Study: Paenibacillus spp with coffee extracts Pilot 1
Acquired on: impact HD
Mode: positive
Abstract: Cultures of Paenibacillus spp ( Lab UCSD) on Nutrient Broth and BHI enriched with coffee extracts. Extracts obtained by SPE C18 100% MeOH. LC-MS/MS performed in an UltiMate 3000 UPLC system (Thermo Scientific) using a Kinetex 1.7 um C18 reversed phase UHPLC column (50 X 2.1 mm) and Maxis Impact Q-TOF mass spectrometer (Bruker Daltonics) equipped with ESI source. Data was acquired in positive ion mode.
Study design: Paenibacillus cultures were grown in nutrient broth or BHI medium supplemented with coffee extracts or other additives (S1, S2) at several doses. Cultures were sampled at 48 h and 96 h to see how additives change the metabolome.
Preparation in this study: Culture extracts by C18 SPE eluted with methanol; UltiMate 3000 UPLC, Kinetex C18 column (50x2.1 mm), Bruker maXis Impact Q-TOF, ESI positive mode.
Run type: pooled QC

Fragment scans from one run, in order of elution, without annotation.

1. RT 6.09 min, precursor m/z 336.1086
	104.9549	100.00
	336.1086	64.06
	186.9690	11.23
	90.9394	9.00
	172.9508	4.47
	184.8677	4.29

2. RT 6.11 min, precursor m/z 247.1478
	124.0534	100.00
	148.0562	39.55
	154.0439	17.25
	107.0260	15.23
	125.0550	9.33
	165.0865	7.15
	120.0480	6.45
	98.0226	5.83
	103.0181	5.21

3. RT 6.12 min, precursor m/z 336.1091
	104.9551	100.00
	336.1081	64.45
	186.9691	27.56
	184.8642	14.27
	308.0713	13.78
	172.9509	10.74
	90.9369	8.45
	176.0418	5.89
	268.9814	5.89
	185.8658	5.54

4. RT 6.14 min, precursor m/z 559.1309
	559.1294	100.00
	228.9632	29.27
	184.8615	8.29
	64.9325	7.93
	104.9551	7.77
	128.9193	6.54
	519.2574	6.02
	175.0057	4.84
	230.9368	4.22
	209.9200	4.17

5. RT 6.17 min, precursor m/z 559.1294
	559.1282	100.00
	228.9633	17.35
	184.8627	6.23
	357.0556	6.01
	301.1965	4.99
	225.0391	4.57
	268.9846	4.42
	519.2579	3.67
	224.0436	3.25
	64.9309	3.21

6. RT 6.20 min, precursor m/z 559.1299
	559.1299	100.00
	228.9623	35.06
	184.8637	10.94
	519.2531	7.83
	301.1932	7.36
	176.0386	7.26
	186.9724	6.79
	128.9215	5.14
	227.0179	5.14
	188.9433	4.90

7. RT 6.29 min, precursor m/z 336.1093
	104.9552	100.00
	336.1071	62.16
	186.9691	16.61
	90.9371	12.66
	184.8656	9.16
	172.9553	8.37
	105.9605	5.54
	175.0128	4.42

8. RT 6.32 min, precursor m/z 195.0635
	138.0345	100.00
	195.0633	23.75
	110.0356	18.86
	123.0090	12.36
	83.0197	8.92
	72.0365	4.94
	154.0443	4.94
	109.0040	4.17
	139.0380	3.39
	108.0188	3.34

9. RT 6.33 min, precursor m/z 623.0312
	623.0314	100.00
	540.0027	98.70
	477.9839	36.05
	558.0118	28.40
	475.9872	22.45
	393.9616	20.25
	455.9813	15.15
	413.9703	14.04
	331.9411	12.31
	541.0056	12.14

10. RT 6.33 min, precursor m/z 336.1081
	104.9551	100.00
	336.1094	56.84
	186.9695	21.42
	172.9534	13.57
	184.8624	12.68
	105.9596	7.18

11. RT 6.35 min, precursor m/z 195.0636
	138.0342	100.00
	110.0356	38.23
	195.0627	25.44
	123.0082	23.86
	98.0219	7.79
	83.0190	7.14
	139.0374	6.35
	154.0456	6.10
	132.9291	3.62
	111.0397	3.32

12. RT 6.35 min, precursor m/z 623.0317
	540.0028	100.00
	623.0317	99.37
	477.9850	44.63
	558.0154	32.21
	393.9601	23.85
	475.9867	23.72
	455.9811	20.77
	413.9701	20.46
	331.9409	13.84
	415.9646	13.40

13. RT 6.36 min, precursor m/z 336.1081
	104.9554	100.00
	336.1073	81.93
	186.9692	19.18
	308.0786	8.19
	172.9529	7.21
	184.8637	7.03

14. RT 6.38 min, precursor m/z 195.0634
	138.0347	100.00
	110.0344	18.86
	195.0618	15.43
	123.0090	13.96
	139.0356	5.23
	83.0192	5.02
	154.0469	4.85
	70.0210	4.73
	109.0031	4.14
	111.0187	4.02

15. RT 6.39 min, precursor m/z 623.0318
	540.0027	100.00
	623.0302	83.56
	477.9839	40.68
	558.0131	36.36
	393.9616	24.47
	475.9883	23.07
	455.9802	22.60
	331.9420	13.66
	415.9640	13.51
	413.9678	12.40

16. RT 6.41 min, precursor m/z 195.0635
	138.0348	100.00
	195.0645	24.94
	123.0056	18.09
	110.0357	15.62
	139.0371	11.78
	109.0031	7.20
	70.0204	4.73
	154.0442	4.63
	135.0127	4.24
	98.0202	3.85

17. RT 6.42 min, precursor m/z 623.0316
	540.0027	100.00
	623.0320	98.54
	477.9855	47.17
	558.0146	28.97
	475.9888	19.15
	393.9635	18.53
	455.9818	18.33
	413.9680	15.39
	415.9667	14.81
	541.0035	12.49

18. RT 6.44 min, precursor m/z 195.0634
	138.0350	100.00
	195.0618	25.78
	110.0356	24.98
	123.0080	19.09
	83.0200	7.96
	139.0364	7.41
	70.0219	2.88

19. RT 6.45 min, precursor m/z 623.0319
	540.0035	100.00
	623.0325	87.74
	477.9849	39.06
	558.0146	33.89
	475.9879	21.58
	393.9630	21.56
	455.9809	17.51
	413.9665	15.34
	415.9641	13.15
	331.9416	13.08

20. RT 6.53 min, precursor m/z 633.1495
	633.1513	100.00
	329.2297	19.52
	184.8648	8.35
	357.0518	6.54
	330.2315	4.96
	186.9681	4.76
	266.8752	4.24
	228.9630	4.15
	104.9533	3.99
	300.0504	3.71

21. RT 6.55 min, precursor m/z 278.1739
	191.0616	100.00
	218.0880	55.22
	105.0331	49.27
	117.0344	48.36
	203.0632	42.33
	91.0145	37.38
	233.1112	31.13
	205.0782	30.20
	278.1744	29.22
	179.0582	27.61

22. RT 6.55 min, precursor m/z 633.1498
	633.1497	100.00
	329.2311	46.70
	184.8634	14.82
	104.9543	8.71
	330.2363	8.41
	357.0545	7.00
	284.8098	5.34
	299.0480	4.57
	223.0402	4.14
	361.0142	3.54

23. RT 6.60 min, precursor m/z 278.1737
	191.0621	100.00
	205.0781	58.30
	218.0878	55.13
	117.0351	50.88
	105.0332	50.59
	233.1119	47.07
	155.0555	32.84
	278.1744	29.79
	204.0694	28.76
	179.0587	28.10

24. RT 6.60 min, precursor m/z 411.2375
	329.2302	100.00
	184.8641	21.37
	104.9556	20.42
	330.2334	16.53
	186.9703	10.57
	80.9048	7.03
	166.9816	5.08
	179.0431	4.19
	371.1519	4.13

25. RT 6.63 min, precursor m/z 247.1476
	124.0533	100.00
	148.0563	25.59
	107.0250	10.24
	165.0853	7.01
	82.9031	5.78
	125.0537	5.06
	83.0205	4.90
	184.8619	4.86
	120.0472	3.94

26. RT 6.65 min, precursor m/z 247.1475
	124.0530	100.00
	148.0558	17.16
	107.0247	10.99
	165.0854	9.76
	184.8647	7.70
	83.0194	3.54
	120.0470	3.42

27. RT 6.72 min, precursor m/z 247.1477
	124.0535	100.00
	148.0574	29.93
	165.0863	15.11
	107.0233	8.70
	184.8633	6.50
	83.0175	6.36
	125.0561	4.72
	189.0899	4.07
	105.0331	3.88
	104.9527	3.37

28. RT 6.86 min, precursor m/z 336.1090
	336.1097	100.00
	104.9555	74.41
	184.8640	33.79
	186.9703	24.63
	90.9380	20.39
	308.0800	10.52
	172.9531	6.77
	182.8631	5.83
	185.8668	5.55

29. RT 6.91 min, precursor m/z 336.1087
	336.1086	100.00
	104.9555	78.32
	184.8636	54.30
	186.9714	15.31
	172.9511	9.26
	90.9374	8.22
	308.0753	7.77
	254.9645	6.20

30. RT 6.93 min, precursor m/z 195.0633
	138.0348	100.00
	110.0353	38.16
	195.0635	37.33
	123.0096	10.24
	139.0375	8.69
	154.0435	8.11
	109.0038	5.34
	83.0208	5.29
